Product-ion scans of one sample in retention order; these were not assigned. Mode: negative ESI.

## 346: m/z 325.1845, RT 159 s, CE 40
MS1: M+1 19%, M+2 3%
216.820 1.000; 254.182 0.134; 226.277 0.133; 145.002 0.120

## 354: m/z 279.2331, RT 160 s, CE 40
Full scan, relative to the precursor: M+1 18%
217.545 1.000; 186.992 0.236; 88.385 0.185; 97.755 0.179
222.277 0.161; 78.294 0.153; 151.338 0.153; 110.199 0.148
57.820 0.147; 122.223 0.145; 75.836 0.131

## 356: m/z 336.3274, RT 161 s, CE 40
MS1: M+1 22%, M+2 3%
218.337 1.000; 303.602 0.292; 133.889 0.253; 94.214 0.243
279.358 0.242; 86.206 0.233; 240.278 0.229; 78.298 0.222
59.873 0.214; 85.164 0.211

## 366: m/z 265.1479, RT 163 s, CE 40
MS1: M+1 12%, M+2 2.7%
217.913 1.000; 217.939 0.796; 203.563 0.352; 210.473 0.336
111.527 0.317; 186.404 0.314; 116.356 0.311; 200.633 0.303
53.631 0.296; 109.374 0.294; 52.555 0.278

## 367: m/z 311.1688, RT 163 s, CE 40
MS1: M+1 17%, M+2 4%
217.296 1.000; 70.986 0.158; 186.999 0.151; 231.711 0.150
64.534 0.137; 139.267 0.131

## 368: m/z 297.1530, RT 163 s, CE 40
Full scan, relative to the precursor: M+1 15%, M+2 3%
220.954 1.000; 235.469 0.419; 290.750 0.415; 97.260 0.403
230.828 0.381; 156.596 0.362; 56.439 0.301

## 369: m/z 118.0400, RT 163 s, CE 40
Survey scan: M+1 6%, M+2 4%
108.075 1.000; 80.175 0.980; 58.330 0.954

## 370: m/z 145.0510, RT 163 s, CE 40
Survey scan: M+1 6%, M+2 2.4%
133.888 1.000; 76.054 0.875; 134.042 0.804; 107.989 0.798
52.014 0.777; 132.171 0.768

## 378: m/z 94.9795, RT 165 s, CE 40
76.969 1.000; 94.979 0.494; 61.636 0.044

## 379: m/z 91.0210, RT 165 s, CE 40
74.990 1.000; 50.002 0.245; 59.966 0.234; 75.961 0.093

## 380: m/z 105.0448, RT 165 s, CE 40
105.045 1.000; 56.114 0.537; 66.347 0.522; 52.762 0.460

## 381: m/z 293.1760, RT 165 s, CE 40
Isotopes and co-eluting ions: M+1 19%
217.035 1.000; 217.060 0.960; 58.571 0.285; 215.678 0.283
185.367 0.278; 133.890 0.273

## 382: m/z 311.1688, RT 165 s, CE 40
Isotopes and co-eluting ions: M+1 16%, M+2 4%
217.049 1.000; 217.023 0.296; 162.882 0.177; 257.153 0.157

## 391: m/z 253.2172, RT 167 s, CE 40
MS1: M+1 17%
220.640 1.000; 220.662 0.900; 165.879 0.431; 70.432 0.414

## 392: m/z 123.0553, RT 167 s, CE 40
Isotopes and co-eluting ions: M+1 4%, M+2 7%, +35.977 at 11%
72.526 1.000; 100.563 0.993; 79.714 0.826; 69.311 0.817
69.079 0.687

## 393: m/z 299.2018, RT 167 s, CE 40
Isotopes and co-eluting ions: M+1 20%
216.859 1.000; 216.833 0.389; 157.134 0.204; 213.904 0.196
279.348 0.183; 226.283 0.182; 52.934 0.164

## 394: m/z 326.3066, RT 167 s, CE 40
216.850 1.000; 216.825 0.402; 289.735 0.165

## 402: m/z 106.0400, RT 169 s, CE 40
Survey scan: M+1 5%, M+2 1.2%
65.013 1.000; 66.009 0.071

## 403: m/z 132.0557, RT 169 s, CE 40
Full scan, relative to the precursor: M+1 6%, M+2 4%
91.029 1.000; 67.029 0.677; 132.055 0.593; 105.044 0.423
81.045 0.356

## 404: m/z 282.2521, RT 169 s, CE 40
217.292 1.000; 114.644 0.216; 113.727 0.191; 75.966 0.188

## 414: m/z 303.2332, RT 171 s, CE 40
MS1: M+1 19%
217.176 1.000; 217.202 0.520; 157.133 0.275; 279.345 0.266
86.099 0.244; 201.102 0.241

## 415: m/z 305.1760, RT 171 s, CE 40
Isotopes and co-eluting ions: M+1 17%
218.127 1.000; 279.346 0.238; 80.562 0.194; 56.795 0.154

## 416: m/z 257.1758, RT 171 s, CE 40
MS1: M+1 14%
217.389 1.000; 217.364 0.607; 157.139 0.285; 207.781 0.242
127.636 0.240; 83.048 0.229; 121.204 0.227; 81.341 0.224
159.685 0.210; 64.768 0.208; 67.677 0.199

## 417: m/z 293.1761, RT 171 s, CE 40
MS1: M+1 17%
218.323 1.000; 115.444 0.321; 143.339 0.278; 238.284 0.251
97.769 0.248

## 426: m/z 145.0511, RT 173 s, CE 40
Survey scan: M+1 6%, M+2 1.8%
118.040 1.000; 145.051 0.479; 126.137 0.385; 61.074 0.325

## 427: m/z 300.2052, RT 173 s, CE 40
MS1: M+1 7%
217.257 1.000; 187.010 0.370; 228.258 0.285; 277.254 0.263
202.157 0.249; 285.749 0.235

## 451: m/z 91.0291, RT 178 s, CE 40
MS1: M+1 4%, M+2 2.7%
74.990 1.000; 91.029 0.341; 50.003 0.253; 59.966 0.152
75.961 0.102

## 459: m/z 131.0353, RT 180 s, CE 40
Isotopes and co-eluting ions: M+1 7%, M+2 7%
131.035 1.000; 89.013 0.775; 65.013 0.281; 90.009 0.172
73.928 0.172

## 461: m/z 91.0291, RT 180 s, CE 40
65.013 1.000

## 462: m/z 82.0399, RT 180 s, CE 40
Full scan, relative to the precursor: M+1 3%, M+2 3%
82.040 1.000; 68.790 0.883

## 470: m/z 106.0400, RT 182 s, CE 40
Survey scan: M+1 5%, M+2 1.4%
65.013 1.000; 66.009 0.084

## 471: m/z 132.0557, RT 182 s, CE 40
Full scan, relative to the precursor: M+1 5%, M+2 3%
65.013 1.000; 91.029 0.561; 78.295 0.512; 115.445 0.504
72.417 0.500; 91.789 0.477; 87.783 0.466; 117.263 0.464

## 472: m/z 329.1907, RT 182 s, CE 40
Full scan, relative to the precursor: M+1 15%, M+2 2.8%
216.777 1.000; 216.752 0.351; 186.999 0.258; 133.888 0.174
157.165 0.162

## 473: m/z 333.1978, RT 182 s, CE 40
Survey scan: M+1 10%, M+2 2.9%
216.770 1.000; 216.745 0.299; 254.116 0.186; 52.962 0.159

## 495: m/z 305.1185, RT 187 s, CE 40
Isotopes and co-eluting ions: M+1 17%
226.266 1.000; 86.037 0.989; 186.993 0.958; 274.826 0.902

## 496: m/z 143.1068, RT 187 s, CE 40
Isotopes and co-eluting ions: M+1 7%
143.107 1.000; 130.103 0.345; 100.430 0.336; 51.291 0.320

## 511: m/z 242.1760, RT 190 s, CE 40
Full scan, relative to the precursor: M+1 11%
218.505 1.000; 142.711 0.253; 126.934 0.202; 81.815 0.200
71.429 0.187

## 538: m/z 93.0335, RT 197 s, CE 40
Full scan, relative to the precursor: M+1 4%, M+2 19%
93.033 1.000; 51.816 0.116

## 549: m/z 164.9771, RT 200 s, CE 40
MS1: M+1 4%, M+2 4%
78.958 1.000; 164.977 0.295; 62.963 0.055; 130.989 0.033

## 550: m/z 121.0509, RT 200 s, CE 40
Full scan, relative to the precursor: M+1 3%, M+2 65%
121.050 1.000; 60.968 0.493

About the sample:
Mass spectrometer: Thermo Q Exactive Orbitrap
Material: DMEM with 10% fetal bovine serum
Run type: medium control
Run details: chromatography: HILIC; SeQuant ZIC-pHILIC 5um polymer, 150x2.1mm; group: +DON
Title: Identifying a tryptophan derivative in hydrogen peroxide-treated cell culture medium
